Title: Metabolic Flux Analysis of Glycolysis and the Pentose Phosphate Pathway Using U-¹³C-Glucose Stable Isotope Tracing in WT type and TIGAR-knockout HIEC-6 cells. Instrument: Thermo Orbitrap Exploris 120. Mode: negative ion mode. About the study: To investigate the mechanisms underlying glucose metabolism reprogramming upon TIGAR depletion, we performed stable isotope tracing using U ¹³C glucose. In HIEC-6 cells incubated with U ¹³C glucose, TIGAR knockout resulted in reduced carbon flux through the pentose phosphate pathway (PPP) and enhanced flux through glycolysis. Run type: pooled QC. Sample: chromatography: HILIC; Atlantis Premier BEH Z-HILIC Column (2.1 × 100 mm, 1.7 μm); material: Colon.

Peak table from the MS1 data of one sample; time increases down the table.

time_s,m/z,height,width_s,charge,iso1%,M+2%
256,732.0157,2.4e5,6,-,-,-
256,961.0004,2.0e5,3,-,-,-
256,863.0048,2.0e5,3,-,-,-
256,480.9850,1.2e6,11,-,-,-
256,985.5097,5.3e5,9,-,-,-
256,874.4861,3.7e5,7,-,-,-
256,933.0299,2.3e5,2,-,-,-
256,997.4905,2.3e5,5,-,-,-
256,857.0819,2.1e5,5,-,-,-
256,673.0281,1.8e5,6,-,-,-
257,873.9848,8.0e5,4,-,-,-
257,1045.0549,2.5e5,3,-,-,-
257,1008.9695,6.6e5,8,-,-,-
257,955.9875,6.0e5,6,-,-,-
257,996.9896,4.5e5,4,-,-,-
257,967.9679,4.0e5,6,-,-,-
257,783.0258,3.0e5,6,-,-,-
257,562.9879,7.6e5,9,-,-,-
257,915.9599,1.9e5,2,-,-,-
258,398.9820,6.7e5,11,-,-,-
258,305.0344,3.9e5,2,-,-,-
258,387.0415,3.7e5,2,-,-,-
258,510.0246,2.0e5,4,-,-,-
258,308.0307,1.9e5,3,-,-,-
258,101.0608,1.8e5,15,-,-,-
258,692.9911,1.8e5,5,-,-,-
258,316.9788,4.8e5,14,-,-,-
258,1037.9905,3.1e5,6,-,-,-
258,914.9862,5.7e5,7,2,58,-
258,750.9801,5.3e5,8,-,-,-
258,833.4849,4.1e5,3,-,-,-
258,483.1330,3.5e5,3,-,-,-
258,460.1671,2.2e5,2,-,-,-
258,164.0387,1.7e6,1,-,-,-
258,823.0081,2.3e5,4,-,-,-
259,423.1120,1.1e6,3,1,25,-
259,968.4697,2.2e5,5,-,-,-
259,718.0128,1.8e5,5,-,-,-
259,235.9791,1.8e5,10,-,-,-
259,1009.4715,1.8e5,6,2,126,-
259,505.1151,2.6e5,2,-,-,-
259,997.9920,1.9e5,2,-,-,-
259,926.9669,6.4e5,8,-,-,-
259,832.9829,6.0e5,7,1,23,-
259,97.6723,2.5e5,2,-,-,-
259,641.0906,2.4e5,83,-,-,-
259,714.9556,1.9e5,4,-,-,-
259,820.0634,5.1e5,5,-,-,-
259,920.5474,2.5e5,2,-,-,-
259,633.0008,2.3e5,2,-,-,-
260,731.0123,1.1e6,11,-,-,-
260,895.0182,3.6e5,10,-,-,-
260,709.9784,3.3e5,5,-,-,-
260,778.9920,3.0e5,11,-,-,-
260,307.9976,2.0e5,6,-,-,-
260,979.9490,1.9e5,6,-,-,-
260,791.9818,6.4e5,6,2,53,-
260,902.0665,3.0e5,4,-,-,-
260,697.9973,2.4e5,4,-,-,-
260,472.0037,2.4e5,6,-,-,-
260,927.4686,2.3e5,5,2,71,-
260,299.0061,2.2e5,8,-,-,-
260,751.4817,2.2e5,5,-,-,-
260,860.9951,2.1e5,10,-,-,-
260,844.9639,5.3e5,8,-,-,-
260,225.0242,3.6e5,4,-,-,-
260,885.9650,3.6e5,6,2,61,-
260,762.9608,3.1e5,8,-,-,-
260,201.0255,2.8e5,12,-,-,-
260,696.9890,2.2e5,8,-,-,-
261,223.0277,6.3e5,7,-,-,-
261,236.9769,3.3e5,17,-,-,-
261,554.0068,2.2e5,8,-,-,-
261,610.9879,1.9e5,2,-,-,-
261,668.9770,2.4e5,4,-,-,-
261,721.9589,2.1e5,2,-,-,-
261,770.9767,2.0e5,1,-,-,-
261,656.0571,7.3e5,5,1,22,-
261,387.0097,2.2e5,2,-,-,-
261,836.9764,1.8e5,9,-,-,-
261,574.0540,8.4e5,5,1,18,-
261,335.1477,2.2e5,5,-,-,-
262,738.0603,6.5e5,5,-,-,-
262,328.0449,4.6e5,4,-,-,-
262,803.9624,2.8e5,5,1,30,-
262,343.1245,2.5e5,4,-,-,-
262,1032.9309,2.0e5,2,-,-,-
262,116.9725,7.6e5,8,-,-,-
262,143.9914,6.1e5,9,-,-,-
262,239.0597,2.2e5,26,-,-,-
262,410.0479,8.4e5,5,1,17,-
262,192.0513,2.0e5,3,-,-,-
262,492.0510,1.1e6,5,1,20,-
262,168.9894,6.2e5,14,-,-,-
262,225.9945,2.6e5,4,-,-,-
262,166.0345,2.4e5,4,-,-,-
263,217.0030,8.4e5,65,-,-,-
263,100.0404,3.5e5,5,-,-,-
263,351.0667,2.4e5,3,-,-,-
263,233.0779,2.4e5,2,-,-,-
